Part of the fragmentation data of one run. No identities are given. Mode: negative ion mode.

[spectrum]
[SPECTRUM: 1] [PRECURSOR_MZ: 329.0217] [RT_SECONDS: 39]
       mz     Abund
  201.024        14
  188.013        10
  187.009       100
  143.021        31

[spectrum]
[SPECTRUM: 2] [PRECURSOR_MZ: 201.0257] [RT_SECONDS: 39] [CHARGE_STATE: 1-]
       mz     Abund
  201.025        12
  160.017        11
  158.037        11
  157.036       100
  113.046        34

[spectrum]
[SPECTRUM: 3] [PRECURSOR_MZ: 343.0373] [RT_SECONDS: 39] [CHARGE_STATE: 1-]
       mz     Abund
  203.020         5
  202.027        27
  201.025       100
  157.035        14
  126.906         5

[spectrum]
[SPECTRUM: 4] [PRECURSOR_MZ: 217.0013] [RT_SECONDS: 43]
       mz     Abund
  174.994       100
  156.980        21
  132.978        15

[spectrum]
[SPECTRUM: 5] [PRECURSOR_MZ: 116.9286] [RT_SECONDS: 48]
       mz     Abund
  116.942        67
  116.930       100

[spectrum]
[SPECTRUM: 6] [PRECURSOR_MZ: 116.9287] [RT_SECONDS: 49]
       mz     Abund
  116.928       100
  100.926        37

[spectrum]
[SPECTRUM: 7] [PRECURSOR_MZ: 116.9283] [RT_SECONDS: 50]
       mz     Abund
  116.928       100
  100.927        40

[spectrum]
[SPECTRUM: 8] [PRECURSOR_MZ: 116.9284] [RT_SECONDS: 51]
       mz     Abund
  116.928       100
  100.925        39

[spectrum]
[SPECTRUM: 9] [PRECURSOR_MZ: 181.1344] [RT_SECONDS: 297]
       mz     Abund
  118.949       100

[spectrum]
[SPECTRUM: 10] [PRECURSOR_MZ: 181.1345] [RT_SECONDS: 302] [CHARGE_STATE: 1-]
       mz     Abund
  154.124       100

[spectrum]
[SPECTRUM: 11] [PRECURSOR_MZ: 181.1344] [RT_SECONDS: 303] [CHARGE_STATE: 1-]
       mz     Abund
  166.025       100

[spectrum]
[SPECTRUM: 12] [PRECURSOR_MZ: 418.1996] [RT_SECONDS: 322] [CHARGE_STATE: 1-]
       mz     Abund
  418.197        73
  294.902        17
  252.090        15
  243.117        15
  239.092        12
  199.102        17
  190.098       100
  172.087        11
  163.088        41
  118.041        32

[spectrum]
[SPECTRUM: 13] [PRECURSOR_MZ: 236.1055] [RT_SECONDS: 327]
       mz     Abund
  192.116       100

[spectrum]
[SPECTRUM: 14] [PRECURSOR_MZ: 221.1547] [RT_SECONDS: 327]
       mz     Abund
  221.154        94
  220.146       100

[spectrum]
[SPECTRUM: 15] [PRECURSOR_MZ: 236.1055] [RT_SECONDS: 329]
       mz     Abund
  192.117       100

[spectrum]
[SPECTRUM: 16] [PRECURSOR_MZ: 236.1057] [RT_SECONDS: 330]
       mz     Abund
  192.115       100
  177.094        68

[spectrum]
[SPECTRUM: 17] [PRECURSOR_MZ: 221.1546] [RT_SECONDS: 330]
       mz     Abund
  221.153       100

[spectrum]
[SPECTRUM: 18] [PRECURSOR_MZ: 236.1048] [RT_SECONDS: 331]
       mz     Abund
  131.971       100

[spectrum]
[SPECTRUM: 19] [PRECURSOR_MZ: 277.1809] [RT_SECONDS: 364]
       mz     Abund
  277.180       100
  205.158        64

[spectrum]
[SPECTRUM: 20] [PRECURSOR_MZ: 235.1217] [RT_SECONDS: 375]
       mz     Abund
  235.122        44
  207.140        54
  177.093       100
  149.098        27

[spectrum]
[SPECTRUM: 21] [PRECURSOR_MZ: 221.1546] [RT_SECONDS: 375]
       mz     Abund
  221.152       100
  220.146        39

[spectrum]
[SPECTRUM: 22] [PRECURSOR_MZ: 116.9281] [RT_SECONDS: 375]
       mz     Abund
  116.928       100
  100.926        91

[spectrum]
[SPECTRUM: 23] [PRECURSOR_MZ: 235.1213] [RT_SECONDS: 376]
       mz     Abund
  235.119        51
  218.097        33
  207.141        30
  178.095        32
  177.092       100

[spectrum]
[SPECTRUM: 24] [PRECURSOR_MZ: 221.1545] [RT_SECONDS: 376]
       mz     Abund
  221.154       100
  182.927        41

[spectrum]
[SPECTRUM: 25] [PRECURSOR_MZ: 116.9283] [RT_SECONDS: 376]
       mz     Abund
  116.928       100
  100.927        35

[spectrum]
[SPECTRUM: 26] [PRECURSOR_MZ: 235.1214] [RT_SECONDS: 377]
       mz     Abund
  235.124        75
  218.088        60
  177.091       100

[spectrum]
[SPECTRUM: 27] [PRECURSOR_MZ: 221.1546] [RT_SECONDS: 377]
       mz     Abund
  221.153       100
  206.126        22
  156.941        25

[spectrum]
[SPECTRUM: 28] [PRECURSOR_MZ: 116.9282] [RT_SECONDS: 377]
       mz     Abund
  116.928       100
  100.927        59

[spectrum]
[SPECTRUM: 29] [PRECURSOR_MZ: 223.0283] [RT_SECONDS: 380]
       mz     Abund
  156.942       100

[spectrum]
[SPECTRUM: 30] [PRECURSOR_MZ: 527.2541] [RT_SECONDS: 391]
       mz     Abund
  527.251       100

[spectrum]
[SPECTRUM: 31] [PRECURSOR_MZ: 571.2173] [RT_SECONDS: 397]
       mz     Abund
  395.148        65
  353.137        73
  321.027        47
  303.018        54
  277.181        76
  246.991        68
  182.998        78
  152.997        67
  126.904       100

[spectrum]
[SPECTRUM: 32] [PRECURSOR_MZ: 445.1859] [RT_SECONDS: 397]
       mz     Abund
  401.303        96
  366.165       100

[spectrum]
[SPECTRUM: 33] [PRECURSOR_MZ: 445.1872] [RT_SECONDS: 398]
       mz     Abund
  365.160       100

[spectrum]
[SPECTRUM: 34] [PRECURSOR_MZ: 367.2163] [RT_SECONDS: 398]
       mz     Abund
  367.216       100
  206.910         8

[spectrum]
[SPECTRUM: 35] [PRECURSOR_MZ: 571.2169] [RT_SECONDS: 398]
       mz     Abund
  553.209        52
  395.151        64
  361.020        32
  321.025        42
  303.016       100
  255.116        32
  246.989        34
  204.973        64
  183.001        38
  126.904        48

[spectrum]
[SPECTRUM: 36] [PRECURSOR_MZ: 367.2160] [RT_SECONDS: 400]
       mz     Abund
  367.216       100
  126.904         7

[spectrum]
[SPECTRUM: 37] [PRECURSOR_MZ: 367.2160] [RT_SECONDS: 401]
       mz     Abund
  367.216       100
  214.293         3

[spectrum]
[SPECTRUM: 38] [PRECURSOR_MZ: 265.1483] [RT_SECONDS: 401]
       mz     Abund
  265.148       100

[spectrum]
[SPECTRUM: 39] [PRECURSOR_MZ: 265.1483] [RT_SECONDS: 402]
       mz     Abund
  265.147       100

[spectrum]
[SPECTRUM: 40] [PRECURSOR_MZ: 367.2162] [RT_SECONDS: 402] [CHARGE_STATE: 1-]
       mz     Abund
  367.216       100
  351.905         4

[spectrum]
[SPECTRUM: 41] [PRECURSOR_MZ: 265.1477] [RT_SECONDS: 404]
       mz     Abund
  265.150       100

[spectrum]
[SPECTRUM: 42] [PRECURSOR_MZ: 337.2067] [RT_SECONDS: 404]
       mz     Abund
  337.207       100
  241.212        13

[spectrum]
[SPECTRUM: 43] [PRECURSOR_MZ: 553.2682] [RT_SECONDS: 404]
       mz     Abund
  553.268       100

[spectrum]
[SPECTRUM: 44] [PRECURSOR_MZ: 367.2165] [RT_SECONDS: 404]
       mz     Abund
  367.214       100
  349.211         6
  349.198         5
  307.193         7

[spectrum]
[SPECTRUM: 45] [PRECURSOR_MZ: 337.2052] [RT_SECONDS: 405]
       mz     Abund
  337.203       100

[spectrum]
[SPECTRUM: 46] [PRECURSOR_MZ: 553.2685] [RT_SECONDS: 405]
       mz     Abund
  553.270       100
  225.010         8

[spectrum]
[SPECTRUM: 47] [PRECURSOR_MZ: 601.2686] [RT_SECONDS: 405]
       mz     Abund
  601.268       100
  299.044        19
  133.065        15

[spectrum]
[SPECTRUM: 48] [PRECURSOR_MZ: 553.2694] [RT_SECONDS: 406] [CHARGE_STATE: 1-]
       mz     Abund
  553.268       100

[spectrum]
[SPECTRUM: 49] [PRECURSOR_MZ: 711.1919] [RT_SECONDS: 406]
       mz     Abund
  711.195       100
  592.105        23
  584.278        37
  583.282        75
  126.906        50

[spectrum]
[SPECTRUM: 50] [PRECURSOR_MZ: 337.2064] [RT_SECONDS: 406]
       mz     Abund
  337.205       100

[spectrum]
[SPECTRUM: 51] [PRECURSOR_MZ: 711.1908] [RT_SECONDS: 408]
       mz     Abund
  711.193        58
  584.282        15
  583.277       100
  350.887        12
  126.905        42

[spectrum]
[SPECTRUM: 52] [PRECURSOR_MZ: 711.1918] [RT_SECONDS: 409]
       mz     Abund
  711.193       100
  584.284        31
  583.277        91
  397.138        24
  126.906        61

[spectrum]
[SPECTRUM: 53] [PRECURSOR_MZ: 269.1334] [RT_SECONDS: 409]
       mz     Abund
  269.133       100
  225.223        91

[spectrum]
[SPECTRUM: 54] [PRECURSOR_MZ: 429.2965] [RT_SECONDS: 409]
       mz     Abund
  429.302        39
  429.292        54
  399.291        55
  173.057       100
  159.076        66

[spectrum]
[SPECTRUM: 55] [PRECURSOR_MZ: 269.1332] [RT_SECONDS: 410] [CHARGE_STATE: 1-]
       mz     Abund
  269.633        48
  269.209        75
  269.132       100

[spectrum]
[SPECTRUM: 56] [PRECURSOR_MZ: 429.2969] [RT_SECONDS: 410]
       mz     Abund
  429.294        38
  399.287        69
  173.056        48
  141.065       100
  129.064        50

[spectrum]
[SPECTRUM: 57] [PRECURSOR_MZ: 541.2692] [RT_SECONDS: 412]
       mz     Abund
  541.267       100
  461.329        22
  302.216        13
  301.220        18
  126.907        13

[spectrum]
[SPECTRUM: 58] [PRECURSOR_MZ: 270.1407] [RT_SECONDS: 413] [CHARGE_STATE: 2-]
       mz     Abund
  444.325         6
  443.320        21
  271.644         9
  270.141       100
  226.220         4

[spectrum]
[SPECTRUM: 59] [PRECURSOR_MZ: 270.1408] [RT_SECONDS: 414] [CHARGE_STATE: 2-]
       mz     Abund
  444.324         3
  443.320        17
  433.966         3
  422.606         3
  272.143         2
  270.142       100
  229.521         2
  188.938         3

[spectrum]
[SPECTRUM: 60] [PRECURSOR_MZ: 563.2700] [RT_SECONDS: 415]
       mz     Abund
  563.265       100
  299.044        32
  270.139        45

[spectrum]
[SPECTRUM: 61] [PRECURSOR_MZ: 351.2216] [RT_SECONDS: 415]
       mz     Abund
  351.223       100
  270.142        14

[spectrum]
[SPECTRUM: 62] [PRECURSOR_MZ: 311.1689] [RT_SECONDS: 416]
       mz     Abund
  311.169       100
  183.011         9

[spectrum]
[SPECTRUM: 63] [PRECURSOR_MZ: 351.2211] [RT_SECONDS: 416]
       mz     Abund
  351.222       100
  285.649         7

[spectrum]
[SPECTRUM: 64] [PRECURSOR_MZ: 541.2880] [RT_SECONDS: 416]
       mz     Abund
  462.334        31
  461.332       100

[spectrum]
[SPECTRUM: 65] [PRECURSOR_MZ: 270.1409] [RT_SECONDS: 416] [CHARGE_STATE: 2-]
       mz     Abund
  444.324         7
  443.319        19
  270.140       100
  235.101         6
  228.931         3
  208.011         3
  188.937         7
  126.905         2

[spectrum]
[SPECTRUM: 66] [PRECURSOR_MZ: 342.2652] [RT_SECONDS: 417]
       mz     Abund
  116.035       100

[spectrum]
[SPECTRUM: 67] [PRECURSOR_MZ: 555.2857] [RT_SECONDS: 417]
       mz     Abund
  555.287       100

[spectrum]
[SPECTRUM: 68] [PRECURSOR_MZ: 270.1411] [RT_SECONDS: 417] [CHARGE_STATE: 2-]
       mz     Abund
  475.688         5
  444.320         8
  443.322        17
  436.639         5
  270.141       100
  228.932         3
  206.947         4
  188.941         8

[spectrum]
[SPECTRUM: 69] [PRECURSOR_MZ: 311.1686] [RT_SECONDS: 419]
       mz     Abund
  311.169       100
  183.015         3

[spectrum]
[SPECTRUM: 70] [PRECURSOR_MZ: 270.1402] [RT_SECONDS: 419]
       mz     Abund
  270.140       100

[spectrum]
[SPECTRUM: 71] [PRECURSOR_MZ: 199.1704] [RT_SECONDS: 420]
       mz     Abund
  199.169       100

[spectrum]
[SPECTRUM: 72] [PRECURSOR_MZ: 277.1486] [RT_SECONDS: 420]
       mz     Abund
  277.149       100

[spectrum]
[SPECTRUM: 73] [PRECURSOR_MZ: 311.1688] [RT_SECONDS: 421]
       mz     Abund
  311.168       100
  183.010         9

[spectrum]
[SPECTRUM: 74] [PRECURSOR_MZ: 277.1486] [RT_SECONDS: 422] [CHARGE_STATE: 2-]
       mz     Abund
  459.347         5
  458.318         6
  457.336        13
  277.149       100
  274.182         8
  217.110         5

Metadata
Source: Asparagopsis taxiformis
Mass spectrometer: Bruker timsTOF
Study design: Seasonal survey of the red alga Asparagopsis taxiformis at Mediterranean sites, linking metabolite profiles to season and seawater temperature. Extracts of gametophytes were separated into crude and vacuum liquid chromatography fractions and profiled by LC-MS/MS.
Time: Fall
Material: gametophyte thalli
Sampling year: 2021
Sample: sample source: sample
Title: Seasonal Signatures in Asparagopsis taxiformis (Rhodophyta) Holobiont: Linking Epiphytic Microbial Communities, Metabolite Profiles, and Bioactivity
